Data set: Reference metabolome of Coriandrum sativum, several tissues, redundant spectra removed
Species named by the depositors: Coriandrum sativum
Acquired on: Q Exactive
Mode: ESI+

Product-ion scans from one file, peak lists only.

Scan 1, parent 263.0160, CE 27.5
71.038 (78), 146.836 (88), 180.892 (86), 263.016 (999)

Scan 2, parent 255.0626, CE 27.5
56.965 (157), 62.982 (130), 112.896 (93), 119.019 (82), 144.987 (77), 156.975 (379), 156.986 (98), 165.008 (69), 170.958 (192), 174.985 (460), 183.008 (70), 189.001 (114), 196.866 (305), 201.001 (94), 208.996 (128), 213.001 (420), 231.012 (184), 255.063 (999)

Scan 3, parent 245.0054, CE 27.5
104.107 (999), 185.029 (64), 197.216 (63), 224.151 (54), 245.006 (152)

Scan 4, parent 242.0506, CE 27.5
56.966 (36), 61.029 (29), 73.029 (34), 84.081 (32), 85.029 (45), 98.976 (27), 101.009 (90), 119.019 (646), 129.102 (27), 131.019 (160), 137.029 (200), 142.035 (28), 149.029 (51), 173.030 (104), 191.040 (86), 201.024 (570), 219.035 (999), 242.052 (25)

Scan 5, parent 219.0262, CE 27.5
74.061 (236), 86.097 (211), 133.034 (237), 219.027 (999)

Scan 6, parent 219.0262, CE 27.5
68.002 (284), 74.061 (311), 119.019 (572), 120.084 (286), 133.035 (906), 171.050 (391), 176.174 (288), 208.191 (295), 210.153 (341), 219.026 (999)

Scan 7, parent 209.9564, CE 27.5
55.989 (36), 94.930 (723), 107.027 (33), 107.981 (34), 108.017 (43), 112.896 (624), 159.061 (77), 180.012 (126), 187.057 (65), 192.930 (414), 198.022 (88), 205.066 (49), 209.956 (999)

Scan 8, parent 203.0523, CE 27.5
70.437 (49), 77.954 (10), 92.115 (9), 117.688 (10), 203.052 (999)

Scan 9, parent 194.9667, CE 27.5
66.045 (44), 112.896 (999), 116.890 (60), 194.967 (328)

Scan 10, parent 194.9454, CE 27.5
84.082 (130), 94.930 (999), 131.018 (125), 142.080 (112), 194.945 (852)

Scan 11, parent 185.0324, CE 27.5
78.884 (345), 110.101 (342), 119.019 (513), 120.020 (999), 127.082 (308), 167.022 (576), 174.935 (341)

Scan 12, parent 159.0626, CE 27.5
50.647 (17), 59.647 (16), 67.197 (18), 69.854 (98), 69.858 (16), 74.368 (16), 74.565 (17), 79.004 (15), 95.648 (19), 159.063 (999)

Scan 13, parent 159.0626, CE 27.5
69.927 (117), 103.131 (20), 111.096 (21), 136.942 (17), 159.063 (999)

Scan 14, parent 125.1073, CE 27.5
97.076 (76), 110.048 (33), 125.107 (999)

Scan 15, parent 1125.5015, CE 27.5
425.162 (56), 426.169 (41), 439.134 (78), 441.192 (190), 453.151 (93), 467.171 (159), 468.177 (94), 469.187 (74), 481.147 (99), 495.164 (132), 496.169 (202), 497.174 (39), 555.223 (184), 583.218 (541), 584.220 (84), 642.231 (146), 643.237 (999), 644.238 (87)

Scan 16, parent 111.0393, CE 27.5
55.019 (34), 55.055 (103), 56.966 (285), 69.034 (35), 79.019 (45), 81.034 (39), 83.050 (89), 87.043 (85), 88.005 (729), 88.041 (242), 89.002 (144), 97.010 (999), 97.047 (35), 97.992 (36), 98.008 (190), 98.976 (82), 100.025 (87), 106.015 (104)

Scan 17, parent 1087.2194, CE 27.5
85.029 (32), 137.023 (73), 153.018 (69), 163.039 (23), 297.039 (21), 421.055 (50), 451.066 (24), 487.065 (21), 547.086 (63), 575.081 (20), 603.076 (999), 604.079 (48)

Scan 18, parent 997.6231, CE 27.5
71.074 (22), 86.097 (262), 104.107 (25), 125.000 (179), 184.073 (999), 502.328 (20), 520.339 (282)

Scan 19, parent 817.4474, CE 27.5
61.029 (7), 67.055 (13), 69.071 (7), 79.055 (8), 81.070 (12), 90.970 (5), 91.055 (5), 93.070 (8), 95.086 (8), 107.086 (7), 109.101 (7), 499.936 (5), 507.239 (10), 515.767 (5), 715.409 (11), 729.421 (7), 817.449 (999)

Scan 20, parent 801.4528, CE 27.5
67.055 (11), 69.070 (6), 81.070 (22), 91.055 (10), 104.016 (6), 105.070 (9), 241.241 (7), 309.244 (17), 310.246 (12), 415.134 (6), 504.372 (13), 523.228 (12), 759.504 (7), 801.453 (999)

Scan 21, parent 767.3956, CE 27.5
67.055 (5), 69.071 (5), 79.055 (5), 81.071 (6), 93.070 (7), 95.086 (5), 165.060 (5), 253.163 (5), 326.196 (5), 507.232 (7), 605.420 (13), 767.396 (999)

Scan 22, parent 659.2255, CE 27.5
55.055 (25), 57.071 (33), 67.055 (47), 69.071 (26), 81.071 (39), 85.102 (22), 89.060 (83), 93.070 (21), 98.984 (28), 109.102 (33), 133.086 (62), 242.057 (21), 349.138 (21), 381.699 (23), 459.282 (29), 505.392 (24), 659.226 (999)

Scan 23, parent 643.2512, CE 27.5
69.667 (18), 545.383 (5), 643.252 (999)

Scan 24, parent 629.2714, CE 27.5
61.944 (5), 67.055 (7), 79.054 (6), 87.044 (6), 89.060 (15), 133.086 (16), 254.976 (8), 343.918 (6), 352.735 (7), 542.534 (8), 629.272 (999)

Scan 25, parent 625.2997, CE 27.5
407.225 (49), 419.179 (25), 420.190 (28), 421.199 (26), 433.199 (45), 434.210 (42), 435.217 (63), 449.193 (31), 463.209 (20), 465.230 (25), 477.229 (21), 478.235 (44), 479.248 (45), 521.255 (92), 565.280 (201), 566.285 (23), 581.273 (32), 625.301 (999)

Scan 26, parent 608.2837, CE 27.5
97.029 (37), 136.062 (999), 348.070 (344)

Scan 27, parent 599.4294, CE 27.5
67.055 (832), 79.055 (923), 81.070 (868), 91.055 (904), 93.070 (923), 95.086 (685), 105.070 (699), 107.086 (500), 117.070 (344), 119.086 (574), 121.101 (403), 131.086 (533), 135.080 (355), 145.101 (460), 191.143 (899), 307.226 (413), 581.420 (999), 599.426 (618)

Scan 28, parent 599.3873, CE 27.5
57.071 (140), 67.055 (104), 91.055 (92), 276.093 (99), 277.101 (92), 289.101 (150), 291.117 (97), 301.101 (99), 302.108 (104), 303.116 (152), 313.101 (131), 315.116 (180), 316.123 (96), 317.131 (119), 327.116 (141), 329.131 (141), 341.132 (101), 599.388 (999)

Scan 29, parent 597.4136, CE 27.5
67.055 (457), 69.071 (617), 79.055 (468), 81.070 (456), 91.055 (487), 93.070 (395), 95.086 (333), 97.065 (297), 105.070 (497), 107.086 (281), 119.086 (381), 131.085 (363), 133.101 (361), 143.085 (229), 145.101 (333), 147.117 (255), 579.404 (462), 597.412 (999)

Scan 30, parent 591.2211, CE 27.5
61.011 (20), 72.045 (28), 78.038 (51), 102.038 (85), 131.064 (67), 132.048 (51), 149.074 (596), 151.039 (999), 222.076 (24), 261.126 (194), 279.137 (26), 299.106 (316), 411.158 (68), 461.158 (49), 573.212 (25)

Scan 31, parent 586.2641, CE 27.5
70.066 (999), 86.097 (20), 396.201 (26), 586.264 (280)

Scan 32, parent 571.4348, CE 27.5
55.055 (640), 67.055 (720), 69.071 (601), 79.055 (430), 81.071 (779), 91.055 (497), 93.070 (491), 95.086 (650), 105.070 (533), 107.086 (424), 119.086 (424), 131.085 (554), 133.101 (439), 145.101 (519), 159.117 (476), 385.309 (892), 553.425 (999), 571.431 (879)

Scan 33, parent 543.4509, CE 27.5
84.047 (34), 85.025 (20), 85.031 (59), 102.058 (34), 118.068 (76), 130.042 (30), 130.052 (215), 132.083 (65), 146.099 (112), 160.115 (20), 414.409 (999), 415.412 (68), 526.424 (50), 543.447 (701)

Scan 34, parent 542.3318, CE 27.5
67.055 (46), 70.054 (29), 81.070 (38), 85.029 (40), 95.086 (40), 123.044 (999), 149.060 (28), 163.075 (62), 173.059 (33), 175.075 (33), 183.081 (24), 201.091 (39), 223.206 (41), 301.216 (56), 319.226 (34), 327.232 (190), 345.242 (229), 363.251 (57)

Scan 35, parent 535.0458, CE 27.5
94.930 (24), 192.998 (74), 232.922 (21), 248.896 (22), 381.079 (999)

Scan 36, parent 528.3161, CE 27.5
136.062 (999), 311.258 (35), 528.317 (117)

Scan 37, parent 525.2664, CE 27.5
84.081 (5), 121.065 (8), 203.052 (8), 259.078 (7), 363.216 (13), 525.266 (999)

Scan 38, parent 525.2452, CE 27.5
81.071 (19), 107.124 (15), 126.029 (11), 147.044 (23), 147.082 (14), 147.180 (12), 215.801 (15), 247.077 (14), 249.758 (15), 307.159 (17), 326.239 (17), 345.897 (13), 460.237 (14), 525.245 (999)

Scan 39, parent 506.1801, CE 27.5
69.071 (29), 95.086 (33), 116.017 (38), 129.070 (29), 162.021 (28), 181.158 (64), 187.075 (39), 216.041 (765), 231.065 (862), 242.057 (38), 243.064 (76), 245.080 (40), 257.080 (329), 274.183 (31), 360.184 (40), 413.065 (31), 443.112 (91), 461.122 (999)

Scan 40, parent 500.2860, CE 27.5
136.062 (999), 500.285 (94)

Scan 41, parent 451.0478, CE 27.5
60.976 (6), 70.915 (16), 79.016 (6), 85.029 (8), 98.975 (7), 182.858 (6), 253.311 (7), 340.947 (7), 391.026 (12), 433.038 (9), 451.048 (999)

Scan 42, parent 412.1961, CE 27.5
70.066 (999), 250.143 (24), 412.196 (299)

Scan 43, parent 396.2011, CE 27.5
70.066 (999), 396.201 (299)

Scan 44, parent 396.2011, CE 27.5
70.066 (999), 396.201 (331)

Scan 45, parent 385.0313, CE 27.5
98.976 (202), 116.986 (181), 119.019 (51), 134.996 (109), 177.009 (123), 219.020 (226), 220.021 (29), 243.020 (68), 258.998 (82), 260.997 (74), 261.030 (999), 262.031 (131), 277.008 (159), 278.009 (46), 279.006 (142), 284.046 (30), 301.009 (45), 385.032 (155)

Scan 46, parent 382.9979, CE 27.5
56.966 (65), 98.976 (641), 116.986 (579), 134.996 (314), 153.007 (49), 234.998 (33), 240.986 (54), 258.997 (532), 259.999 (37), 261.030 (21), 277.008 (999), 278.010 (61), 284.997 (32), 300.024 (37), 301.009 (32), 303.008 (64), 317.989 (31), 360.000 (33)

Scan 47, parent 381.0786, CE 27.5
55.075 (16), 58.959 (16), 66.902 (14), 381.079 (999)

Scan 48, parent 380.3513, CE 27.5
55.055 (32), 67.055 (41), 69.071 (35), 81.070 (32), 93.070 (24), 95.086 (45), 107.086 (26), 108.081 (28), 110.071 (24), 124.076 (104), 152.107 (39), 222.184 (42), 250.216 (45), 290.285 (27), 336.289 (126), 336.325 (999), 337.329 (65), 380.353 (908)

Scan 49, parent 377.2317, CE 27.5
67.055 (570), 79.055 (579), 81.034 (424), 81.070 (708), 91.055 (649), 93.070 (666), 95.086 (486), 105.070 (687), 107.086 (338), 117.070 (443), 119.086 (490), 131.085 (429), 133.101 (386), 145.101 (441), 159.117 (343), 341.211 (450), 359.221 (693), 377.230 (999)
